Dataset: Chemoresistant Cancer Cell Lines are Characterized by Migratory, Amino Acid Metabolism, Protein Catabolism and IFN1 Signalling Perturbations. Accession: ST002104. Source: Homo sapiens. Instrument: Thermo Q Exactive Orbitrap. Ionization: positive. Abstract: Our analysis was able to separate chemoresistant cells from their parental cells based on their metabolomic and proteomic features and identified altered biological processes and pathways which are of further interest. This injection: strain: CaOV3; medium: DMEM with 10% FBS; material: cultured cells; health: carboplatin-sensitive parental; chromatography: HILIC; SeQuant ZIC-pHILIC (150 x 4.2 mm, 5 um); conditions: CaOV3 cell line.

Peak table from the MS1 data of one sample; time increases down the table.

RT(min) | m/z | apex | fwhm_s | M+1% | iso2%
10.66 | 309.967 | 1.7e6 | 24 | - | -
10.66 | 513.209 | 1.6e6 | 10 | - | -
10.66 | 146.987 | 1.3e6 | 5 | - | -
10.66 | 175.071 | 9.8e5 | 5 | - | -
10.67 | 189.087 | 6.1e6 | 10 | - | -
10.67 | 244.118 | 1.3e6 | 9 | - | -
10.67 | 295.129 | 1.2e6 | 18 | - | -
10.69 | 119.084 | 4.8e6 | 19 | - | -
10.69 | 581.252 | 1.5e6 | 9 | - | -
10.69 | 214.091 | 1.4e6 | 6 | - | -
10.69 | 146.974 | 1.4e6 | 12 | - | -
10.70 | 174.124 | 3.6e6 | 15 | - | -
10.72 | 132.082 | 6.8e6 | 7 | - | -
10.72 | 117.440 | 1.4e6 | 6 | - | -
10.72 | 135.110 | 1.0e6 | 8 | - | -
10.72 | 118.737 | 9.9e5 | 6 | - | -
10.73 | 118.077 | 7.2e6 | 19 | - | -
10.73 | 118.071 | 5.9e6 | 14 | - | -
10.73 | 118.104 | 3.7e6 | 8 | - | -
10.75 | 118.119 | 3.2e6 | 10 | - | -
10.75 | 455.154 | 2.1e6 | 9 | - | -
10.75 | 389.203 | 1.9e6 | 14 | - | -
10.75 | 87.094 | 1.0e6 | 13 | - | -
10.76 | 221.035 | 5.3e6 | 16 | - | -
10.76 | 454.153 | 3.8e6 | 12 | - | -
10.76 | 456.151 | 2.2e6 | 14 | - | -
10.78 | 326.109 | 5.0e6 | 11 | - | -
10.78 | 257.147 | 4.7e6 | 13 | - | -
10.79 | 118.093 | 5.5e6 | 12 | - | -
10.79 | 118.054 | 3.7e6 | 13 | - | -
10.79 | 299.085 | 2.2e6 | 12 | - | -
10.81 | 453.153 | 1.9e6 | 13 | - | -
10.81 | 586.299 | 1.9e6 | 7 | - | -
10.81 | 311.965 | 1.4e6 | 17 | - | -
10.82 | 118.074 | 5.5e6 | 16 | - | -
10.82 | 118.101 | 4.8e6 | 14 | - | -
10.82 | 297.087 | 3.3e6 | 12 | - | -
10.82 | 386.020 | 2.2e6 | 10 | - | -
10.82 | 118.067 | 1.5e6 | 12 | - | -
10.82 | 458.149 | 1.3e6 | 6 | - | -
10.84 | 132.124 | 4.9e6 | 23 | - | -
10.84 | 132.077 | 4.3e6 | 12 | - | -
10.84 | 263.197 | 3.5e6 | 14 | - | -
10.84 | 118.120 | 3.2e6 | 8 | - | -
10.84 | 325.112 | 2.6e6 | 13 | - | -
10.84 | 115.076 | 2.3e6 | 17 | - | -
10.84 | 237.048 | 2.2e6 | 14 | - | -
10.84 | 135.110 | 1.5e6 | 9 | - | -
10.85 | 132.873 | 4.4e6 | 14 | - | -
10.85 | 306.166 | 2.0e6 | 11 | - | -
10.87 | 140.068 | 4.7e6 | 20 | - | -
10.87 | 131.337 | 4.7e6 | 5 | - | -
10.87 | 118.052 | 2.6e6 | 9 | - | -
10.87 | 358.270 | 2.4e6 | 29 | - | -
10.88 | 476.329 | 1.4e6 | 11 | - | -
10.90 | 584.438 | 3.0e6 | 34 | - | -
10.91 | 118.096 | 5.4e6 | 11 | - | -
10.91 | 132.145 | 3.7e6 | 4 | - | -
10.91 | 132.127 | 2.6e6 | 12 | - | -
10.91 | 303.056 | 1.1e6 | 14 | - | -
10.93 | 132.875 | 3.5e6 | 3 | - | -
10.93 | 383.145 | 1.3e6 | 19 | - | -
10.93 | 212.105 | 1.2e6 | 5 | - | -
10.93 | 482.204 | 9.3e5 | 12 | - | -
10.94 | 600.219 | 1.0e6 | 7 | - | -
10.96 | 475.326 | 5.2e6 | 15 | - | -
10.96 | 390.135 | 1.9e6 | 17 | - | -
10.96 | 239.106 | 1.4e6 | 7 | - | -
10.96 | 514.311 | 1.2e6 | 9 | - | -
10.97 | 211.069 | 2.9e6 | 10 | - | -
10.97 | 160.108 | 1.5e6 | 12 | - | -
10.99 | 368.153 | 6.4e6 | 16 | - | -
11.00 | 389.132 | 7.0e6 | 16 | - | -
11.00 | 320.182 | 3.7e6 | 11 | - | -
11.00 | 223.108 | 3.3e6 | 12 | - | -
11.00 | 180.116 | 1.6e6 | 11 | - | -
11.00 | 323.850 | 1.1e6 | 11 | - | -
11.02 | 194.886 | 2.6e6 | 16 | - | -
11.02 | 1069.419 | 2.4e6 | 5 | - | -
11.02 | 950.594 | 1.9e6 | 7 | - | -
11.02 | 144.102 | 1.5e6 | 8 | - | -
11.02 | 341.764 | 1.3e6 | 19 | - | -
11.02 | 213.123 | 1.2e6 | 11 | - | -
11.02 | 172.061 | 1.2e6 | 8 | - | -
11.02 | 951.373 | 1.1e6 | 7 | - | -
11.02 | 140.034 | 9.5e5 | 8 | - | -
11.03 | 343.190 | 4.6e6 | 9 | - | -
11.03 | 411.780 | 2.8e6 | 15 | - | -
11.03 | 1069.542 | 2.6e6 | 9 | - | -
11.03 | 761.586 | 2.2e6 | 47 | - | -
11.03 | 232.118 | 1.9e6 | 17 | - | -
11.05 | 119.055 | 7.1e6 | 9 | - | -
11.05 | 178.086 | 6.7e6 | 13 | 15 | 11
11.05 | 147.077 | 5.3e6 | 8 | - | -
11.05 | 276.108 | 2.1e6 | 10 | - | -
11.05 | 263.132 | 1.5e6 | 12 | - | -
11.05 | 325.849 | 1.4e6 | 57 | - | -
11.05 | 279.101 | 1.3e6 | 10 | - | -
11.05 | 278.171 | 1.2e6 | 5 | - | -
11.05 | 349.265 | 1.2e6 | 36 | - | -
